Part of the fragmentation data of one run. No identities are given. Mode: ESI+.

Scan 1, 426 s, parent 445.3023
x=99.036; y=15 | x=118.911; y=13 | x=121.091; y=13 | x=132.865; y=14 | x=134.972; y=14 | x=148.027; y=12 | x=150.044; y=13 | x=162.041; y=12 | x=164.913; y=12 | x=174.093; y=11 | x=198.061; y=13 | x=209.110; y=12 | x=244.084; y=11 | x=283.842; y=13 | x=333.072; y=13 | x=360.242; y=32 | x=363.208; y=12 | x=377.195; y=14 | x=418.325; y=11 | x=443.290; y=31 | x=443.335; y=15 | x=445.301; y=100

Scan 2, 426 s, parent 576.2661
x=95.074; y=9 | x=109.090; y=9 | x=123.073; y=9 | x=155.000; y=9 | x=161.982; y=12 | x=211.032; y=10 | x=216.059; y=12 | x=257.988; y=9 | x=372.080; y=8 | x=372.224; y=63 | x=373.224; y=26 | x=374.222; y=100 | x=375.227; y=19 | x=390.231; y=13 | x=392.232; y=12 | x=402.220; y=9 | x=403.241; y=9 | x=470.216; y=9 | x=471.225; y=9 | x=526.228; y=10 | x=544.244; y=13 | x=546.230; y=12

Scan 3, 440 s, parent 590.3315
x=104.095; y=27 | x=138.118; y=13 | x=195.003; y=12 | x=241.105; y=12 | x=253.154; y=11 | x=264.274; y=10 | x=295.302; y=12 | x=306.310; y=16 | x=324.319; y=16 | x=429.683; y=10 | x=446.301; y=10 | x=473.300; y=100 | x=474.309; y=33 | x=475.316; y=15 | x=484.222; y=17 | x=486.210; y=11 | x=501.176; y=11 | x=532.377; y=34 | x=533.374; y=12 | x=540.245; y=10 | x=559.262; y=11 | x=560.256; y=12

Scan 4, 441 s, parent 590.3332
x=86.086; y=12 | x=104.096; y=37 | x=105.105; y=11 | x=140.130; y=11 | x=150.966; y=12 | x=152.143; y=11 | x=243.106; y=11 | x=296.048; y=12 | x=301.166; y=11 | x=324.383; y=11 | x=353.107; y=14 | x=388.239; y=11 | x=403.237; y=14 | x=404.289; y=12 | x=426.672; y=12 | x=473.298; y=100 | x=474.300; y=21 | x=527.146; y=12 | x=532.373; y=61 | x=532.458; y=13 | x=558.244; y=13 | x=561.239; y=12

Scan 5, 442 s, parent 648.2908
x=86.079; y=14 | x=104.095; y=24 | x=176.053; y=15 | x=199.925; y=16 | x=254.202; y=18 | x=314.358; y=14 | x=331.224; y=15 | x=337.108; y=16 | x=338.116; y=18 | x=347.196; y=20 | x=348.192; y=20 | x=380.325; y=14 | x=392.370; y=15 | x=443.201; y=16 | x=473.299; y=78 | x=474.305; y=32 | x=474.372; y=18 | x=532.373; y=100 | x=532.480; y=19 | x=553.285; y=18 | x=598.295; y=15 | x=614.152; y=17

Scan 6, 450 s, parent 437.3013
x=80.936; y=10 | x=112.071; y=12 | x=112.989; y=100 | x=113.992; y=19 | x=122.062; y=10 | x=123.066; y=10 | x=123.108; y=13 | x=132.973; y=11 | x=139.075; y=11 | x=152.008; y=12 | x=154.998; y=12 | x=164.929; y=11 | x=169.022; y=32 | x=180.982; y=12 | x=187.158; y=11 | x=196.084; y=12 | x=221.127; y=11 | x=221.816; y=11 | x=224.147; y=9 | x=265.101; y=10 | x=317.208; y=10 | x=321.125; y=9

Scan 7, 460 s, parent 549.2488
x=112.985; y=6 | x=118.108; y=6 | x=169.060; y=7 | x=213.006; y=8 | x=269.030; y=8 | x=364.945; y=7 | x=373.207; y=22 | x=374.222; y=9 | x=421.220; y=12 | x=422.240; y=12 | x=433.192; y=7 | x=434.235; y=6 | x=448.221; y=9 | x=451.260; y=7 | x=461.199; y=8 | x=476.207; y=9 | x=521.255; y=60 | x=522.257; y=12 | x=530.226; y=7 | x=547.353; y=6 | x=547.395; y=9 | x=549.250; y=100

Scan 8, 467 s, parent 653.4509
x=80.933; y=9 | x=104.094; y=12 | x=153.827; y=11 | x=202.019; y=12 | x=213.209; y=10 | x=214.087; y=11 | x=247.146; y=9 | x=247.803; y=9 | x=249.106; y=10 | x=256.817; y=9 | x=337.096; y=11 | x=349.209; y=100 | x=350.209; y=26 | x=351.228; y=11 | x=368.279; y=9 | x=483.271; y=10 | x=493.810; y=11 | x=495.792; y=12 | x=497.342; y=10 | x=562.430; y=13 | x=608.720; y=10 | x=635.326; y=17

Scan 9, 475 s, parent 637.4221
x=80.934; y=6 | x=184.066; y=6 | x=238.087; y=6 | x=239.174; y=7 | x=275.159; y=6 | x=295.166; y=11 | x=314.192; y=6 | x=364.107; y=6 | x=403.277; y=11 | x=482.786; y=6 | x=489.272; y=6 | x=501.203; y=6 | x=545.351; y=7 | x=559.230; y=14 | x=560.237; y=9 | x=578.253; y=6 | x=587.236; y=11 | x=588.240; y=7 | x=619.255; y=6 | x=619.399; y=9 | x=621.265; y=6 | x=637.422; y=100

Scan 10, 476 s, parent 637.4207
x=119.074; y=12 | x=164.946; y=11 | x=173.100; y=9 | x=197.071; y=11 | x=287.261; y=9 | x=291.268; y=9 | x=295.166; y=10 | x=320.153; y=10 | x=397.775; y=11 | x=474.219; y=10 | x=487.216; y=9 | x=530.816; y=9 | x=558.582; y=9 | x=559.229; y=29 | x=560.233; y=9 | x=561.035; y=9 | x=587.243; y=14 | x=588.239; y=13 | x=619.257; y=31 | x=620.267; y=16 | x=621.273; y=15 | x=637.420; y=100

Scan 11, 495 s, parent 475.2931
x=80.941; y=13 | x=91.050; y=16 | x=124.078; y=12 | x=131.072; y=14 | x=141.001; y=14 | x=212.916; y=12 | x=243.121; y=13 | x=251.040; y=100 | x=252.045; y=19 | x=271.104; y=11 | x=303.118; y=12 | x=307.108; y=65 | x=308.110; y=42 | x=337.308; y=16 | x=363.173; y=22 | x=363.443; y=17 | x=364.102; y=14 | x=364.175; y=13 | x=364.220; y=13 | x=371.234; y=11 | x=385.237; y=13 | x=418.381; y=17

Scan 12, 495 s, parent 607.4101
x=57.059; y=8 | x=133.096; y=8 | x=138.892; y=9 | x=151.103; y=8 | x=157.072; y=9 | x=185.056; y=7 | x=195.170; y=10 | x=197.096; y=8 | x=198.083; y=8 | x=232.943; y=8 | x=247.809; y=7 | x=256.811; y=9 | x=275.303; y=8 | x=360.364; y=9 | x=376.229; y=8 | x=377.244; y=20 | x=378.244; y=10 | x=513.677; y=7 | x=516.352; y=9 | x=516.401; y=7 | x=552.356; y=7 | x=607.411; y=100

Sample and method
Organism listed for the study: Porites
Mass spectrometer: maXis
Method: maXis QTOF
Project: Coral Interface Metabolomics
Accession: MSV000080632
